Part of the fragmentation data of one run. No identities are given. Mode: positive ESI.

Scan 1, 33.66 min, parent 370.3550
(109.067,304)
(135.032,692)
(136.016,332)
(147.057,738)
(149.059,459)
(161.031,730)
(162.062,508)
(163.030,278)
(175.119,297)
(176.093,249)
(189.082,490)
(203.173,428)
(204.135,353)
(215.190,528)
(229.177,323)
(233.146,619)
(234.181,470)
(243.171,999)
(244.225,888)
(247.245,236)
(257.092,444)
(258.148,317)
(259.253,500)
(260.271,480)
(273.231,323)
(274.259,434)
(287.183,391)
(288.216,408)

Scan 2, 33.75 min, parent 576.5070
(135.128,135)
(145.046,106)
(149.120,200)
(161.081,155)
(163.152,255)
(175.200,197)
(189.156,127)
(219.223,146)
(221.109,119)
(237.180,227)
(238.175,133)
(238.977,267)
(245.218,212)
(246.279,173)
(247.292,138)
(263.170,776)
(264.213,248)
(265.279,260)
(266.242,106)
(301.327,103)
(313.194,756)
(314.225,486)
(319.196,999)
(320.252,656)
(339.310,202)
(340.267,143)
(501.487,172)
(502.458,160)

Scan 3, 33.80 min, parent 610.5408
(221.083,47)
(263.176,35)
(267.078,33)
(281.059,108)
(311.279,104)
(313.188,896)
(337.184,399)
(339.181,123)
(341.255,32)
(354.971,999)
(370.981,45)
(463.346,36)
(574.896,37)
(575.434,772)
(592.809,137)
(593.491,245)

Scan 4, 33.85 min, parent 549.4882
(135.028,173)
(137.152,177)
(147.025,42)
(149.040,194)
(151.150,110)
(153.085,52)
(163.144,114)
(211.177,49)
(219.200,454)
(237.208,999)
(239.040,375)
(247.273,47)
(265.280,292)
(285.086,43)
(293.363,74)
(295.151,33)
(311.281,33)
(313.312,486)
(321.281,31)
(400.784,41)
(457.534,32)
(475.457,124)
(491.948,30)
(531.397,160)

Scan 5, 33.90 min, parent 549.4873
(135.038,256)
(137.076,144)
(149.099,154)
(151.016,43)
(153.034,132)
(163.137,64)
(165.032,59)
(173.175,42)
(175.112,44)
(179.147,45)
(187.167,41)
(211.175,71)
(219.197,357)
(237.134,999)
(239.152,362)
(265.297,517)
(285.275,157)
(293.224,110)
(313.219,890)
(321.265,107)
(339.267,48)
(457.439,114)
(461.146,39)
(475.314,199)
(480.831,128)
(481.998,49)
(527.189,40)
(531.476,151)

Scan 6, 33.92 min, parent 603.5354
(149.173,78)
(151.148,36)
(153.014,33)
(163.127,37)
(177.220,67)
(245.271,65)
(263.138,56)
(265.170,999)
(293.224,33)
(303.353,41)
(313.363,36)
(319.272,107)
(320.365,51)
(321.327,213)
(339.220,271)
(341.394,53)
(511.501,41)
(528.764,43)
(529.563,154)
(557.002,33)
(585.502,100)

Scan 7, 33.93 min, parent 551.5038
(137.106,93)
(139.049,59)
(151.196,56)
(221.234,122)
(239.018,999)
(257.235,53)
(504.977,33)
(533.487,101)

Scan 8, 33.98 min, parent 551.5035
(137.097,138)
(151.032,69)
(165.133,45)
(221.234,137)
(237.232,37)
(239.029,999)
(295.312,51)
(297.175,36)
(313.169,52)
(532.834,36)
(533.430,88)

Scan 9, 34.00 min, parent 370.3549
(108.967,291)
(135.041,767)
(136.122,392)
(146.986,667)
(149.034,424)
(161.012,810)
(162.131,390)
(175.068,423)
(189.146,517)
(190.053,330)
(203.116,537)
(204.057,333)
(215.109,539)
(216.113,309)
(219.188,250)
(229.194,414)
(233.161,542)
(234.157,613)
(243.122,999)
(244.242,924)
(257.126,417)
(258.115,440)
(259.265,459)
(260.233,444)
(273.236,386)
(274.200,340)
(287.251,350)
(288.195,468)

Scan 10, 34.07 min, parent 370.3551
(134.990,856)
(147.025,633)
(148.096,326)
(149.145,514)
(161.051,882)
(162.176,324)
(175.068,464)
(189.080,621)
(190.079,364)
(203.040,666)
(204.196,323)
(215.089,549)
(216.098,332)
(229.082,465)
(233.201,680)
(234.144,652)
(243.113,999)
(244.218,782)
(247.248,321)
(248.126,281)
(257.249,677)
(258.152,489)
(259.140,722)
(260.232,431)
(273.271,369)
(274.244,367)
(287.221,570)
(288.213,677)

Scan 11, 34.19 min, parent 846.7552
(263.094,36)
(313.281,31)
(547.396,293)
(549.393,554)
(551.599,48)
(573.423,999)
(574.862,51)
(575.469,799)
(577.454,47)
(601.403,208)
(603.623,53)
(811.662,81)
(829.655,673)

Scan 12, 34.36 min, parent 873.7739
(573.476,78)
(574.574,121)
(575.482,144)
(576.556,260)
(599.469,100)
(600.409,190)
(601.532,102)
(602.439,166)
(838.582,120)
(855.668,75)
(856.587,999)

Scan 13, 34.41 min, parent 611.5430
(266.918,87)
(268.032,52)
(281.110,70)
(282.077,63)
(312.260,68)
(313.282,385)
(314.333,383)
(337.258,132)
(338.324,278)
(354.954,669)
(355.994,999)
(371.992,31)
(450.326,44)
(464.403,33)
(466.345,34)
(492.447,36)
(542.901,82)
(565.739,34)
(576.414,932)
(580.909,34)
(593.602,356)
(594.396,187)

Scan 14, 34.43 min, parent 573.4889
(135.133,240)
(149.074,267)
(153.106,82)
(161.023,173)
(170.905,78)
(175.200,94)
(217.176,75)
(219.079,291)
(237.194,320)
(243.106,146)
(245.264,263)
(261.252,76)
(263.161,539)
(299.151,107)
(300.198,74)
(311.196,643)
(313.246,523)
(317.298,134)
(319.193,999)
(337.342,472)
(339.314,187)
(440.459,88)
(481.429,118)
(499.495,447)
(504.743,125)
(517.463,239)
(555.378,115)
(555.891,113)

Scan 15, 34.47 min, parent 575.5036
(134.963,134)
(137.160,57)
(145.049,64)
(147.136,91)
(149.038,199)
(151.094,75)
(161.036,133)
(163.066,175)
(175.059,154)
(177.181,136)
(189.066,98)
(203.203,65)
(219.179,83)
(221.204,60)
(235.162,73)
(237.205,258)
(239.081,230)
(245.127,340)
(249.241,69)
(263.127,551)
(265.290,236)
(301.322,84)
(311.300,101)
(313.190,836)
(319.203,999)
(335.299,59)
(339.206,169)
(501.413,239)

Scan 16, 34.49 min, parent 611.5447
(221.166,51)
(266.971,127)
(267.923,60)
(281.143,76)
(282.043,38)
(311.220,77)
(312.157,69)
(313.157,519)
(314.297,550)
(337.361,135)
(338.211,449)
(339.244,89)
(355.080,513)
(356.084,999)
(372.021,76)
(543.996,43)
(565.601,62)
(576.421,898)
(593.520,185)
(594.274,354)

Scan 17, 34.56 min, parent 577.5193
(134.977,104)
(137.073,62)
(149.014,127)
(151.078,51)
(163.079,104)
(165.130,77)
(173.104,33)
(175.217,30)
(177.130,44)
(221.221,74)
(237.204,53)
(239.164,324)
(247.115,208)
(263.191,43)
(264.264,39)
(265.181,999)
(297.296,37)
(311.244,30)
(313.195,324)
(314.307,79)
(319.261,68)
(320.232,123)
(321.249,181)
(339.316,31)
(340.412,33)
(502.477,40)
(503.447,122)

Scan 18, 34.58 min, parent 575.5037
(135.070,123)
(137.121,60)
(145.113,60)
(149.126,174)
(151.050,60)
(161.047,125)
(163.022,198)
(175.182,171)
(177.043,107)
(189.178,66)
(191.190,70)
(199.201,72)
(203.125,81)
(219.101,89)
(221.159,64)
(237.244,205)
(238.978,200)
(245.128,338)
(247.222,72)
(263.160,690)
(265.148,218)
(301.219,123)
(311.211,89)
(313.208,919)
(319.219,999)
(339.280,182)
(483.552,75)
(501.501,218)

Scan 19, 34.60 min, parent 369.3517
(94.960,188)
(109.075,201)
(120.996,147)
(133.102,140)
(134.982,694)
(147.018,595)
(149.040,365)
(161.049,783)
(163.052,223)
(175.050,404)
(189.062,500)
(201.048,168)
(203.168,552)
(205.109,165)
(215.098,436)
(217.121,269)
(219.095,262)
(229.117,366)
(233.140,678)
(243.127,999)
(245.134,170)
(247.199,202)
(257.153,568)
(259.144,619)
(273.256,363)
(285.150,175)
(287.180,589)
(313.272,164)

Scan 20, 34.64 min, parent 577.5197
(135.088,140)
(137.143,60)
(139.049,33)
(148.976,136)
(151.085,76)
(153.154,49)
(163.007,113)
(165.067,55)
(177.061,61)
(205.201,38)
(221.165,66)
(237.254,54)
(239.031,309)
(245.293,34)
(246.249,36)
(247.136,271)
(263.145,58)
(264.201,72)
(265.201,999)
(313.217,348)
(314.226,69)
(319.197,119)
(320.198,119)
(321.237,148)
(503.564,122)
(559.346,32)

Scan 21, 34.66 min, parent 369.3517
(94.938,172)
(109.102,174)
(121.004,146)
(135.011,605)
(146.992,532)
(149.059,318)
(161.022,701)
(163.022,176)
(175.024,300)
(179.046,135)
(189.067,515)
(201.077,140)
(203.094,540)
(205.129,164)
(215.111,390)
(217.136,231)
(219.199,207)
(229.085,309)
(233.124,652)
(243.109,999)
(245.158,175)
(247.160,248)
(257.134,504)
(259.216,541)
(273.196,345)
(285.159,195)
(287.178,574)
(313.200,165)

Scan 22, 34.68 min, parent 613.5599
(222.130,49)
(313.318,799)
(314.135,613)
(337.279,81)
(339.292,518)
(340.308,499)
(341.132,114)
(342.209,194)
(356.120,210)
(357.090,511)
(358.058,413)
(367.760,81)
(370.313,43)
(373.361,54)
(374.083,58)
(438.296,70)
(440.501,35)
(452.411,37)
(466.271,85)
(544.930,97)
(545.776,41)
(548.735,56)
(566.929,113)
(568.194,70)
(578.548,640)
(580.134,36)
(595.209,238)
(596.377,999)

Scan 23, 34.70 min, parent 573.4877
(133.061,159)
(134.965,127)
(147.081,134)
(149.168,250)
(161.038,218)
(173.068,146)
(175.092,172)
(185.080,145)
(187.180,131)
(189.113,132)
(199.001,174)
(237.196,625)
(243.245,182)
(245.272,321)
(263.233,723)
(293.211,128)
(299.114,318)
(311.256,648)
(313.317,498)
(317.241,339)
(319.262,999)
(337.224,559)
(339.291,277)
(412.472,150)
(440.263,159)
(481.454,270)
(499.546,433)
(517.365,342)

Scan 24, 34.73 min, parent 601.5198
(147.104,116)
(149.108,190)
(159.183,95)
(161.107,122)
(163.168,189)
(173.123,70)
(175.085,146)
(189.213,86)
(199.235,68)
(245.267,249)
(247.238,208)
(263.186,619)
(265.253,703)
(301.171,126)
(319.232,755)
(321.318,205)
(327.243,168)
(328.329,150)
(337.300,205)
(339.241,999)
(439.497,76)
(440.387,255)
(468.447,66)
(503.344,81)
(509.479,233)
(527.499,433)
(545.520,444)
(583.556,217)

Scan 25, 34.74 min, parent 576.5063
(135.081,194)
(149.166,262)
(151.090,132)
(161.051,121)
(163.170,253)
(173.156,116)
(175.165,213)
(177.151,108)
(189.159,117)
(237.255,199)
(239.197,251)
(240.029,181)
(245.174,296)
(263.204,732)
(264.222,441)
(265.267,274)
(266.317,169)
(301.267,145)
(313.235,917)
(314.319,883)
(319.185,999)
(320.310,756)
(339.311,115)
(340.292,156)
(484.387,165)
(501.449,187)
(502.315,397)
(558.430,176)

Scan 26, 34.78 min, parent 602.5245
(149.126,288)
(161.146,271)
(163.198,130)
(177.141,178)
(213.182,132)
(221.047,112)
(245.311,432)
(246.246,117)
(247.278,350)
(263.186,918)
(264.213,385)
(265.310,684)
(266.306,366)
(319.288,999)
(320.180,623)
(321.346,118)
(329.301,185)
(336.133,107)
(337.368,233)
(338.168,108)
(339.254,821)
(340.335,480)
(527.439,154)
(528.539,545)
(545.481,314)
(546.503,466)
(583.855,167)
(584.468,434)

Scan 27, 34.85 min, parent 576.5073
(133.062,138)
(135.112,180)
(137.033,133)
(147.072,116)
(149.159,270)
(161.085,209)
(163.108,300)
(171.084,116)
(175.130,200)
(177.148,129)
(237.098,299)
(239.141,226)
(245.210,316)
(246.277,221)
(263.200,540)
(264.191,391)
(265.161,266)
(266.273,146)
(301.278,110)
(313.218,652)
(314.212,464)
(319.288,999)
(320.353,601)
(339.356,140)
(340.322,172)
(501.532,164)
(502.387,226)
(558.583,129)

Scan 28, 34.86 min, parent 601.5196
(145.106,99)
(147.074,176)
(149.129,187)
(151.062,84)
(161.133,182)
(163.091,242)
(177.093,146)
(189.163,109)
(235.210,156)
(245.071,435)
(249.207,185)
(263.256,797)
(265.150,933)
(319.207,999)
(321.271,157)
(327.234,251)
(328.284,186)
(337.231,371)
(339.224,986)
(426.310,90)
(439.452,160)
(440.355,319)
(468.457,85)
(509.398,326)
(527.376,661)
(545.460,550)
(566.408,81)
(583.534,295)

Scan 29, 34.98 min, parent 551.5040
(137.030,93)
(151.023,59)
(165.185,103)
(221.201,109)
(239.016,999)
(297.296,36)
(505.229,44)
(506.133,37)
(532.849,69)
(533.673,31)

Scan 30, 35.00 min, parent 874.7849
(575.393,675)
(576.519,60)
(577.440,545)
(600.375,76)
(601.411,999)
(602.477,33)
(603.457,121)
(839.728,72)
(856.661,83)
(857.657,660)

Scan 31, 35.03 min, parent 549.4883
(134.987,249)
(137.153,195)
(139.048,37)
(149.179,105)
(151.053,39)
(163.214,101)
(179.137,36)
(193.201,68)
(205.149,58)
(211.000,163)
(219.193,403)
(221.093,33)
(237.116,999)
(239.157,338)
(247.243,83)
(265.269,274)
(267.276,51)
(285.336,76)
(293.166,111)
(313.339,591)
(457.409,59)
(461.088,92)
(475.510,149)
(489.010,35)
(531.414,325)
(544.042,58)

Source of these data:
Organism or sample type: Mus musculus
Acquired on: LTQ-FT Thermo Scientific
This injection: genotype: wild type; method: phospholipid positive mode LC-MS, FT-ICR; material: hepatocyte lipid droplets; treatment: fasted, normal chow diet
Title: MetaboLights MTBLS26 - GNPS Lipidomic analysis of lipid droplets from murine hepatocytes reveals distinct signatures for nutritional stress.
